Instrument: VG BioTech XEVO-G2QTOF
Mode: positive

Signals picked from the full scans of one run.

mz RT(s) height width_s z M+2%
186.958 443 1.6e2 5 - -
102.034 443 1.9e2 4 - -
251.205 444 1.5e2 4 - -
141.980 444 1.4e2 4 - -
163.036 444 1.2e2 4 - -
182.961 444 1.2e2 4 - -
91.505 444 1.1e2 5 - -
128.952 445 1.3e2 5 - -
211.169 445 1.2e2 2 - -
156.988 445 1.1e2 4 - -
142.123 445 1.3e2 2 - -
148.061 445 1.0e2 5 - -
188.956 445 2.1e2 4 - -
171.138 445 2.0e2 3 - -
165.983 445 1.4e2 2 - -
163.042 445 1.2e2 3 - -
186.984 445 1.1e2 8 - -
186.979 446 1.8e2 6 - -
261.050 446 2.0e2 3 - -
156.992 446 1.5e2 4 - -
433.325 446 1.3e2 4 - -
130.048 446 1.3e2 4 - -
112.518 446 1.6e2 4 - -
539.267 446 1.4e2 5 - -
293.214 446 1.1e2 3 - -
415.320 447 1.5e2 2 - -
245.075 447 1.4e2 3 - -
147.930 448 1.5e2 6 - -
113.016 448 2.0e2 5 - -
140.997 448 1.4e2 4 - -
505.191 449 4.0e2 3 - -
512.298 449 3.9e2 4 1 -
484.269 449 3.1e2 3 - -
163.037 449 1.2e2 9 - -
1120.384 450 1.1e2 1 - -
165.986 450 1.2e2 2 - -
154.991 450 1.3e2 6 - -
157.999 451 1.5e2 6 - -
131.533 451 1.6e2 3 - -
195.991 453 1.4e2 3 - -
171.993 453 1.4e2 3 - -
316.289 453 3.4e2 3 - -
223.985 453 1.6e2 7 - -
153.127 453 1.6e2 5 - -
165.981 453 1.2e2 9 - -
223.990 453 1.1e2 4 - -
153.129 453 2.3e2 2 - -
113.017 453 2.3e2 4 - -
186.980 453 1.7e2 1 - -
112.518 453 1.4e2 1 - -
213.186 453 1.3e2 5 - -
141.984 454 2.1e2 2 - -
130.966 454 2.0e2 3 - -
108.020 454 1.2e2 2 - -
433.234 454 1.5e2 3 - -
176.091 454 1.4e2 1 - -
111.518 454 2.0e2 2 - -
169.976 454 1.6e2 9 - -
269.210 454 1.5e2 3 - -
253.218 454 1.5e2 5 - -
251.205 454 1.4e2 2 - -
190.958 455 1.7e2 3 - -
188.957 455 1.1e2 2 - -
190.956 456 1.9e2 1 - -
139.990 456 1.9e2 3 - -
142.123 456 1.8e2 2 - -
102.033 456 1.5e2 4 - -
178.992 456 1.2e2 3 - -
195.993 456 2.0e2 3 - -
89.506 457 1.3e2 9 - -
147.929 457 1.8e2 2 - -
188.960 457 1.5e2 1 - -
91.502 457 1.2e2 3 - -
251.199 457 1.8e2 2 - -
130.964 457 1.3e2 3 - -
111.520 457 2.5e2 6 - -
153.124 458 1.2e2 3 - -
415.325 458 1.5e2 2 - -
405.245 458 1.5e2 3 - -
182.983 458 2.3e2 1 - -
185.152 458 1.7e2 4 - -
131.531 458 1.4e2 2 - -
186.983 459 2.0e2 2 - -
433.330 459 1.5e2 1 - -
142.126 459 1.3e2 2 - -
575.238 459 1.2e2 1 - -
176.088 459 1.1e2 3 - -
171.146 460 1.2e2 2 - -
182.962 460 1.2e2 3 - -
141.980 460 1.4e2 2 - -
130.050 460 1.3e2 1 - -
223.993 460 1.1e2 5 - -
91.504 460 1.1e2 2 - -
182.980 460 1.0e2 4 - -
90.505 460 2.6e2 4 - -
163.041 461 1.4e2 5 - -
188.957 461 1.9e2 3 - -
169.977 461 1.4e2 5 - -
308.093 461 1.2e2 1 - -
316.107 461 2.3e2 5 - -
153.960 461 1.1e2 4 - -
405.243 463 2.3e2 5 - -
1059.330 463 2.3e2 4 - -
608.141 463 2.0e2 4 - -
649.174 463 1.6e2 4 - -
158.001 463 1.1e2 5 - -
1038.420 464 3.7e2 4 - -
324.082 464 2.8e2 5 - -
305.573 464 2.4e2 6 - -
494.178 464 2.4e2 4 - -
556.256 464 2.4e2 5 - -
345.606 464 2.2e2 5 - -
550.167 464 2.1e2 4 - -
559.671 464 2.0e2 4 - -
251.208 464 1.4e2 4 - -
509.183 464 1.4e2 4 - -
328.630 464 1.2e2 5 - -
253.215 464 1.1e2 4 - -
346.102 465 1.5e2 3 - -
308.617 465 1.4e2 2 - -
251.202 465 1.4e2 5 - -
109.522 465 1.4e2 4 - -
147.933 465 1.1e2 6 - -
112.520 465 1.5e2 6 - -
609.168 465 1.4e2 5 - -
651.135 465 1.1e2 5 - -
433.228 465 1.1e2 6 - -
308.106 465 1.6e2 5 - -
325.599 465 1.5e2 2 - -
304.078 466 1.5e2 3 - -
149.929 466 1.2e2 5 - -
131.532 466 1.2e2 2 - -
113.014 467 2.2e2 3 - -
295.227 467 1.9e2 4 - -
163.035 467 1.3e2 7 - -
184.988 467 3.6e2 5 - -
281.249 467 1.4e2 7 - -
102.032 467 1.2e2 2 - -
213.184 467 1.2e2 4 - -
223.983 467 1.2e2 3 - -
186.955 467 1.4e2 2 - -
171.993 468 1.5e2 3 - -
500.272 468 1.1e2 4 - -
171.147 468 1.1e2 2 - -
139.987 468 2.5e2 11 - -
163.039 468 1.4e2 2 - -
465.229 468 1.8e2 3 - -
199.165 469 1.2e2 2 - -
147.930 469 1.7e2 4 - -
223.988 469 1.9e2 3 - -
186.956 469 1.3e2 3 - -
128.949 470 2.0e2 3 - -
195.992 470 1.3e2 3 - -
186.984 470 2.6e2 1 - -
111.519 470 1.9e2 2 - -
182.986 470 1.3e2 11 - -
181.156 470 1.1e2 6 - -
142.123 470 1.9e2 4 - -
156.990 470 1.8e2 5 - -
169.975 470 1.4e2 5 - -
90.505 472 3.4e2 4 - -
269.214 472 2.2e2 3 - -
94.044 472 1.6e2 4 - -
131.533 473 1.2e2 3 - -
197.149 473 1.1e2 1 - -
141.983 473 1.5e2 3 - -
91.500 473 1.2e2 1 - -
165.982 473 1.2e2 3 - -
139.985 474 2.6e2 2 - -
190.956 474 1.6e2 5 - -
511.205 474 1.2e2 2 - -
281.254 474 1.2e2 2 - -
186.958 474 1.8e2 2 - -
295.225 474 1.8e2 5 - -
213.183 474 1.6e2 3 - -
91.504 474 1.9e2 1 - -
176.090 475 1.5e2 2 - -
158.002 475 1.4e2 6 - -
182.981 475 1.3e2 2 - -
188.958 475 1.6e2 2 - -
190.953 475 1.5e2 3 - -
142.123 475 1.1e2 1 - -
225.191 475 1.1e2 1 - -
186.980 475 2.1e2 2 - -
113.016 475 2.0e2 2 - -
165.988 475 1.1e2 3 - -
139.988 476 2.2e2 2 - -
130.005 476 1.4e2 1 - -
130.966 476 1.4e2 2 - -
199.170 476 2.5e2 2 - -
112.519 476 2.5e2 1 - -
186.954 476 1.5e2 2 - -
281.250 477 2.0e2 3 - -
213.182 477 2.0e2 2 - -
156.991 477 1.6e2 2 - -
131.532 477 1.2e2 3 - -
182.962 477 1.2e2 2 - -
141.960 477 1.1e2 4 - -
163.146 477 1.1e2 2 - -
223.989 478 1.8e2 3 - -
163.037 478 1.8e2 2 - -
297.244 478 1.1e2 3 - -
90.506 478 3.7e2 12 - -
126.970 478 1.5e2 2 - -
251.199 478 1.0e2 2 - -
156.987 478 1.7e2 4 - -
186.958 478 1.6e2 1 - -
186.981 478 1.8e2 3 - -
149.932 478 1.6e2 3 - -
269.214 478 1.5e2 3 - -
223.986 478 1.4e2 1 - -
154.989 478 1.2e2 5 - -
176.093 478 1.0e2 2 - -
153.128 479 1.8e2 5 - -
195.995 479 1.3e2 2 - -
182.957 479 1.6e2 2 - -
149.926 479 1.4e2 1 - -
182.981 479 1.1e2 1 - -
199.170 479 1.1e2 2 - -
132.531 480 1.2e2 3 - -
139.986 480 2.3e2 3 - -
148.060 480 1.3e2 6 - -
188.955 480 1.2e2 2 - -
163.043 481 1.6e2 2 - -
182.962 481 1.3e2 8 - -
139.988 482 2.7e2 9 - -
213.186 482 1.4e2 5 - -
81.521 482 1.1e2 3 - -
102.034 482 1.5e2 4 - -
188.959 482 1.4e2 6 - -
158.961 483 3.8e2 4 - -
284.908 483 1.1e2 3 - -
227.203 483 1.2e2 2 - -
90.510 483 1.4e2 1 - -
251.137 483 1.3e2 4 - -
90.503 484 2.2e2 4 - -
112.516 484 1.7e2 4 - -
297.240 484 1.6e2 3 - -
190.957 484 1.3e2 5 - -
110.520 484 1.1e2 2 - -
295.224 484 1.4e2 1 - -
149.929 484 1.1e2 2 - -
158.957 484 2.6e2 2 - -
131.533 484 1.4e2 2 - -
157.999 485 1.2e2 3 - -
111.118 485 1.1e2 2 - -
223.993 485 1.7e2 1 - -
109.522 485 1.4e2 1 - -
140.996 485 1.1e2 2 - -
186.956 485 1.5e2 4 - -
183.082 485 1.4e2 2 - -
130.967 486 1.4e2 8 - -
149.933 486 1.0e2 2 - -
223.988 486 1.5e2 3 - -
279.230 486 1.3e2 1 - -
129.126 487 3.2e2 2 - -
163.037 487 1.4e2 2 - -
176.092 487 1.4e2 3 - -
89.505 487 1.3e2 2 - -
281.252 487 1.6e2 3 - -
182.985 487 1.8e2 4 - -
90.507 487 2.5e2 1 - -
195.990 487 1.9e2 2 - -
188.956 487 1.5e2 3 - -
297.237 487 1.1e2 2 - -
156.987 488 1.2e2 1 - -
141.960 488 1.3e2 1 - -
141.986 488 1.7e2 3 - -
112.516 488 1.6e2 2 - -
355.106 488 1.1e2 2 - -
139.985 488 3.0e2 4 - -
147.932 488 1.5e2 3 - -
186.986 488 1.2e2 2 - -
129.122 489 1.1e2 1 - -
111.522 490 3.2e2 4 - -
169.975 490 1.6e2 5 - -
223.984 490 1.2e2 2 - -
195.993 490 1.7e2 1 - -
184.994 490 1.4e2 3 - -
94.044 490 1.1e2 3 - -
110.021 490 3.7e2 5 - -
140.993 490 1.5e2 8 - -
99.512 490 1.3e2 2 - -
112.519 491 2.3e2 10 - -
223.990 491 1.5e2 4 - -
148.061 491 1.3e2 5 - -
149.930 491 1.7e2 3 - -
113.019 491 2.1e2 2 - -
295.225 491 1.4e2 2 - -
128.952 491 1.2e2 2 - -
130.051 493 2.0e2 6 - -
186.952 493 1.2e2 3 - -
156.991 493 1.7e2 3 - -
467.247 493 1.1e2 1 - -
154.991 494 1.5e2 5 - -
169.980 494 1.3e2 1 - -
199.172 494 1.2e2 3 - -
223.986 495 1.8e2 1 - -
139.988 495 3.6e2 8 - -
281.242 495 1.2e2 3 - -
171.142 495 1.1e2 3 - -
186.978 495 1.5e2 2 - -
89.506 496 1.7e2 4 - -
188.960 496 1.4e2 2 - -
190.962 496 1.2e2 4 - -
156.990 496 2.0e2 3 - -
297.244 496 1.3e2 2 - -
171.148 496 1.1e2 3 - -
158.962 496 3.5e2 3 - -
141.981 496 1.3e2 1 - -
111.521 496 3.8e2 7 - -
131.534 496 1.3e2 4 - -
182.984 497 2.1e2 1 - -
165.980 497 1.2e2 2 - -
251.195 497 1.4e2 1 - -
188.955 498 1.6e2 2 - -
184.991 498 2.6e2 1 - -
176.094 498 1.8e2 1 - -
182.961 498 1.8e2 8 - -
295.227 498 1.4e2 2 - -
111.115 499 2.6e2 2 - -
147.933 499 1.3e2 2 - -
284.914 499 1.2e2 1 - -
227.200 499 1.2e2 4 - -
156.987 499 1.2e2 1 - -
171.148 499 1.9e2 1 - -
131.535 499 1.6e2 2 - -
160.094 499 1.2e2 2 - -
112.521 500 1.5e2 2 - -
213.184 500 1.2e2 5 - -
111.117 500 2.3e2 1 - -
279.235 500 3.3e2 5 - -
130.049 500 1.8e2 4 - -
149.930 500 1.8e2 10 - -
163.041 500 1.5e2 4 - -
211.172 500 1.2e2 3 - -
186.956 500 1.4e2 2 - -
176.093 500 1.0e2 3 - -
199.171 501 1.7e2 3 - -
443.313 501 2.3e2 4 - -
186.985 501 2.1e2 2 - -
223.986 501 2.1e2 2 - -
185.153 501 1.8e2 1 - -
147.930 501 1.2e2 3 - -
227.204 501 1.4e2 3 - -
186.981 501 2.9e2 6 - -
140.996 501 1.4e2 3 - -
110.522 501 1.2e2 4 - -
128.106 501 1.2e2 3 - -
140.993 501 1.7e2 4 - -
143.960 501 1.1e2 2 - -
102.031 501 1.1e2 3 - -
91.502 503 2.4e2 3 - -
112.518 503 2.4e2 6 - -
142.122 503 1.9e2 6 - -
154.987 503 1.5e2 3 - -
353.259 503 1.5e2 4 - -
81.520 503 1.4e2 2 - -
158.988 503 1.4e2 4 - -
147.928 503 1.4e2 2 - -
443.319 503 1.4e2 3 - -
154.994 503 1.2e2 3 - -
139.988 504 3.7e2 6 - -
223.990 504 2.4e2 4 - -
102.035 504 1.1e2 4 - -
368.146 504 1.4e2 3 - -
188.956 504 1.5e2 3 - -
148.061 504 1.3e2 2 - -
111.521 505 3.7e2 2 - -
113.020 505 1.9e2 2 - -
158.001 505 1.3e2 3 - -
227.201 506 1.7e2 2 - -
158.957 506 2.0e2 4 - -
109.099 506 1.1e2 2 - -
113.016 506 2.3e2 6 - -
188.961 506 1.2e2 2 - -
213.184 507 2.0e2 1 - -
182.985 507 1.8e2 3 - -
142.126 507 1.4e2 1 - -
89.508 507 2.5e2 1 - -
160.097 507 1.2e2 1 - -
186.976 507 1.3e2 1 - -
142.122 507 1.7e2 1 - -
297.234 507 1.6e2 1 - -
167.997 507 1.2e2 2 - -
223.995 507 1.1e2 2 - -
90.508 508 2.0e2 3 - -
130.048 508 1.5e2 6 - -
195.991 508 1.7e2 6 - -
91.499 508 1.2e2 2 - -
335.202 509 1.8e2 4 - -
297.249 509 2.3e2 1 - -
140.995 509 1.7e2 3 - -
132.531 509 1.3e2 2 - -
141.982 510 2.1e2 1 - -
190.960 510 1.9e2 5 - -
182.961 510 1.1e2 1 - -
342.299 510 1.5e2 4 - -
163.042 510 1.3e2 4 - -
115.963 510 1.3e2 1 - -
